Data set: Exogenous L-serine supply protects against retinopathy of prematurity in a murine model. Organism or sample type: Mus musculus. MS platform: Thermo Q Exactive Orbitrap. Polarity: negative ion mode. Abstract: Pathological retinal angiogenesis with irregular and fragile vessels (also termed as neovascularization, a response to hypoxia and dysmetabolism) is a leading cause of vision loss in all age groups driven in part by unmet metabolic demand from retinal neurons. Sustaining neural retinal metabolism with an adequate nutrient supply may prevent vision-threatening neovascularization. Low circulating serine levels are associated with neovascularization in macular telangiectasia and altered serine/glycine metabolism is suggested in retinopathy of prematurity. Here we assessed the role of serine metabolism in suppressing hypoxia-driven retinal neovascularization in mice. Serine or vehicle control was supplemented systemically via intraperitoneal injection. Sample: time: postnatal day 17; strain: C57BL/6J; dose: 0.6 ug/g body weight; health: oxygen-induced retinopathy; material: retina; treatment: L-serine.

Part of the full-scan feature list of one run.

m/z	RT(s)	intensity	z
123.9006	207	2.4e5	-
165.9624	207	1.8e5	-
166.0156	214	2.0e5	1
208.0093	215	2.3e5	1
790.5374	215	1.5e5	1
165.9774	216	3.5e7	1
166.9771	216	3.4e5	-
181.9724	216	1.3e5	-
134.0335	218	2.3e5	-
794.5532	219	1.2e5	-
165.9381	220	2.0e5	-
166.0150	220	1.6e5	-
134.0054	221	2.2e7	1
197.9674	221	4.8e5	1
135.0050	223	1.2e5	-
165.9395	224	1.1e5	-
133.9765	228	1.3e5	-
130.0396	231	4.8e5	-
134.0344	232	3.0e5	-
106.0199	232	1.2e5	-
91.0208	243	4.6e5	-
160.0245	251	5.4e5	1
212.0009	253	1.4e5	-
144.0473	257	1.8e6	-
192.0144	257	1.0e6	1
176.0194	262	1.4e5	1
68.0129	264	1.2e5	-
167.9779	265	4.3e5	1
121.0393	279	1.4e6	1
125.0341	281	2.2e5	1
82.9528	286	2.4e6	-
84.9498	286	8.7e5	-
154.9457	296	1.3e5	-
152.0007	299	2.2e5	-
106.0196	301	1.2e5	-
110.9743	307	3.8e5	-
126.9035	310	7.8e5	-
215.8362	310	2.4e5	-
154.9458	311	1.9e5	-
172.9564	315	3.3e5	-
